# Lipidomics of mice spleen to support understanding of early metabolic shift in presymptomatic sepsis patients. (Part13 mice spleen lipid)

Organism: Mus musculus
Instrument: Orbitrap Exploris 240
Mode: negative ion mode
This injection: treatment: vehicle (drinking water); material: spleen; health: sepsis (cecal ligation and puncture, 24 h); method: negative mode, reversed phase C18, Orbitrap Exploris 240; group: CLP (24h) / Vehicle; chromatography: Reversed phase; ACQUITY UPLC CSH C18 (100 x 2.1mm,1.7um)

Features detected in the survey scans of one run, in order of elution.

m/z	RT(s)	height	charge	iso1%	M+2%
918.480	452	2.2e5	-	-	-
1050.520	452	2.0e5	-	-	-
924.493	452	1.9e5	-	-	-
946.156	452	1.9e5	-	-	-
203.087	453	8.9e5	-	-	-
671.100	453	6.6e5	1	57	66
853.134	453	5.0e5	1	60	68
982.534	453	4.7e5	-	-	-
745.067	453	4.4e5	-	-	-
804.106	453	2.8e5	-	-	-
955.452	453	2.7e5	-	-	-
855.526	453	2.7e5	-	-	-
880.152	453	2.5e5	-	-	-
811.127	453	2.2e5	1	65	-
1008.147	453	2.1e5	1	101	-
962.469	453	2.1e5	-	-	-
893.156	454	1.5e6	-	-	-
894.157	454	1.5e6	1	75	-
653.087	454	1.0e6	1	66	34
856.511	454	3.5e5	-	-	-
201.071	454	2.5e5	-	-	-
655.065	454	2.3e5	-	-	-
786.528	454	2.3e5	-	-	-
900.498	454	2.1e5	-	-	-
864.166	454	1.8e5	-	-	-
953.121	454	9.0e5	1	88	79
931.154	454	6.1e5	-	-	-
894.482	454	3.5e5	1	55	-
936.537	454	1.8e5	-	-	-
1043.176	454	1.8e5	1	67	78
832.511	455	5.2e5	1	39	-
734.533	455	2.7e5	1	63	40
656.070	455	2.1e5	-	-	-
657.066	455	2.1e5	-	-	-
648.481	456	2.6e5	-	-	-
227.495	456	2.1e5	-	-	-
877.120	456	3.6e5	1	85	72
203.082	456	2.7e5	-	-	-
917.542	456	1.8e5	-	-	-
1013.088	456	1.8e5	-	-	-
932.517	457	1.4e6	1	54	-
685.151	457	7.1e5	1	57	52
938.534	457	5.4e5	-	-	-
834.565	457	4.7e5	1	65	-
854.522	457	4.3e5	-	-	-
794.530	457	3.6e5	-	-	-
968.174	457	3.1e5	-	-	-
993.486	457	2.9e5	1	61	-
967.173	457	2.7e5	-	-	-
922.495	457	2.0e5	-	-	-
792.531	458	8.7e5	-	-	-
1000.504	458	6.2e5	1	62	19
1062.476	458	3.4e5	1	62	-
600.098	458	3.1e5	-	-	-
446.085	458	2.9e5	-	-	-
1007.536	458	2.7e5	-	-	-
880.119	458	2.0e5	-	-	-
858.117	458	1.7e5	-	-	-
641.106	458	6.0e5	1	46	-
1068.493	458	2.3e5	-	-	-
1130.463	458	2.0e5	-	-	-
964.533	458	1.8e5	-	-	-
505.051	459	9.5e5	1	46	32
901.120	459	4.3e5	-	-	-
231.932	459	2.8e5	-	-	-
795.533	459	1.8e5	-	-	-
757.191	460	1.1e6	-	-	-
758.191	460	9.1e5	1	68	41
445.085	460	8.3e5	-	-	-
897.081	460	6.7e5	-	-	-
886.520	460	3.7e5	1	59	23
860.518	460	3.6e5	-	-	-
917.166	460	3.1e5	1	86	-
668.216	460	2.7e5	-	-	-
857.118	460	2.6e5	-	-	-
969.173	460	2.4e5	-	-	-
802.657	460	2.4e5	-	-	-
916.540	460	2.3e5	-	-	-
669.214	460	2.2e5	-	-	-
373.045	460	1.9e5	-	-	-
668.067	460	1.8e5	-	-	-
1014.089	460	1.7e5	-	-	-
990.482	460	1.6e5	-	-	-
669.064	460	1.6e5	-	-	-
900.119	460	4.4e5	-	-	-
793.534	460	4.3e5	-	-	-
819.550	460	3.8e5	1	57	-
643.105	460	2.2e5	-	-	-
829.193	461	1.0e6	1	74	56
952.095	461	7.1e5	1	71	69
916.166	461	3.0e5	-	-	-
939.538	461	2.9e5	-	-	-
942.067	461	2.7e5	-	-	-
828.196	461	2.3e5	-	-	-
872.184	462	1.5e6	-	-	-
820.188	462	1.3e6	1	73	56
847.086	462	3.9e5	1	64	86
944.065	462	2.5e5	1	76	44
890.090	462	2.4e5	1	86	-
898.080	462	2.6e5	1	32	-
884.053	463	9.7e5	1	57	47
882.055	463	8.1e5	1	67	-
943.067	463	2.0e5	-	-	-
688.492	464	3.2e5	1	52	-
225.897	464	2.4e5	-	-	-
341.049	465	2.8e5	-	-	-
229.921	465	2.0e5	-	-	-
261.892	465	1.9e5	-	-	-
263.889	465	1.6e5	-	-	-
221.842	466	4.3e5	-	-	-
205.840	467	3.4e5	-	-	-
844.032	468	2.4e5	1	51	55
862.092	469	1.5e6	1	69	90
854.061	469	1.2e6	1	53	41
852.063	469	9.2e5	1	69	-
207.837	469	3.3e5	-	-	-
842.034	469	1.7e5	1	68	-
872.119	469	6.0e5	1	64	53
492.109	469	1.9e5	-	-	-
929.132	470	3.1e5	-	-	-
897.190	470	2.5e5	-	-	-
771.206	470	1.8e5	1	51	50
912.074	470	1.6e5	1	92	95
939.160	471	3.7e5	1	82	77
816.177	471	2.7e5	-	-	-
924.073	471	2.2e5	1	67	-
1026.520	471	2.2e5	-	-	-
870.479	471	2.1e5	1	41	-
923.075	471	1.9e5	-	-	-
1011.131	471	1.8e5	1	65	-
964.549	471	1.8e5	-	-	-
869.165	471	1.4e6	1	72	99
878.591	471	1.3e6	1	57	19
521.082	471	1.1e6	1	46	30
947.181	471	1.1e6	1	78	73
817.157	471	4.5e5	1	71	66
933.103	471	3.4e5	1	82	-
815.175	471	3.3e5	-	-	-
931.133	471	2.7e5	-	-	-
903.158	471	1.9e5	1	70	51
567.088	472	1.3e6	1	47	32
1007.148	472	5.4e5	1	87	86
958.533	472	3.7e5	1	58	-
898.185	472	2.3e5	1	69	33
217.866	472	2.1e5	-	-	-
930.133	472	2.1e5	-	-	-
494.106	472	1.9e5	1	34	-
803.105	473	1.2e6	-	-	-
804.106	473	1.0e6	1	80	38
863.162	473	5.5e5	1	80	68
814.539	473	4.0e5	1	53	17
1038.077	473	2.3e5	1	100	83
922.076	473	2.2e5	-	-	-
956.149	473	1.8e5	1	86	85
896.562	473	6.9e5	1	55	-
239.949	473	2.5e5	-	-	-
818.546	473	2.5e5	-	-	-
878.125	473	1.8e5	-	-	-
796.466	473	1.7e5	-	-	-
504.135	473	1.7e5	-	-	-
806.495	474	9.6e5	1	48	-
502.138	474	2.6e5	-	-	-
874.482	474	2.6e5	1	63	-
219.845	475	6.6e5	-	-	-
868.465	475	5.3e5	1	50	-
773.533	475	4.2e5	1	46	-
936.452	475	3.2e5	1	55	-
215.868	475	2.9e5	-	-	-
255.822	475	1.7e5	-	-	-
967.172	475	1.6e5	-	-	-
764.544	476	9.5e5	1	46	13
977.133	477	1.6e5	-	-	-
966.103	478	2.0e5	1	94	90
1038.131	478	1.9e5	-	-	-
1090.105	479	5.5e5	1	84	104
1100.133	479	3.4e5	-	-	-
1102.131	479	2.6e5	-	-	-
1039.133	479	2.4e5	-	-	-
1027.195	479	4.4e5	1	31	-
242.943	479	3.8e5	-	-	-
1049.157	479	1.8e5	-	-	-
1035.089	480	1.4e6	-	-	-
1037.087	480	3.9e5	-	-	-
1072.179	480	3.5e5	-	-	-
1069.065	480	3.3e5	-	-	-
993.199	480	2.7e5	1	64	98
1147.094	480	1.9e5	-	-	-
953.129	480	8.1e5	-	-	-
955.122	480	6.4e5	1	58	-
996.124	480	4.4e5	-	-	-
746.512	480	2.6e5	1	43	-
995.123	481	4.3e5	-	-	-
1000.120	481	2.0e5	-	-	-
508.877	481	1.6e5	-	-	-
1019.221	482	1.4e6	-	-	-
836.581	482	1.2e6	1	48	15
980.229	482	9.2e5	1	58	37
1036.088	482	8.8e5	-	-	-
304.914	482	8.4e5	-	-	-
952.332	482	6.9e5	1	92	-
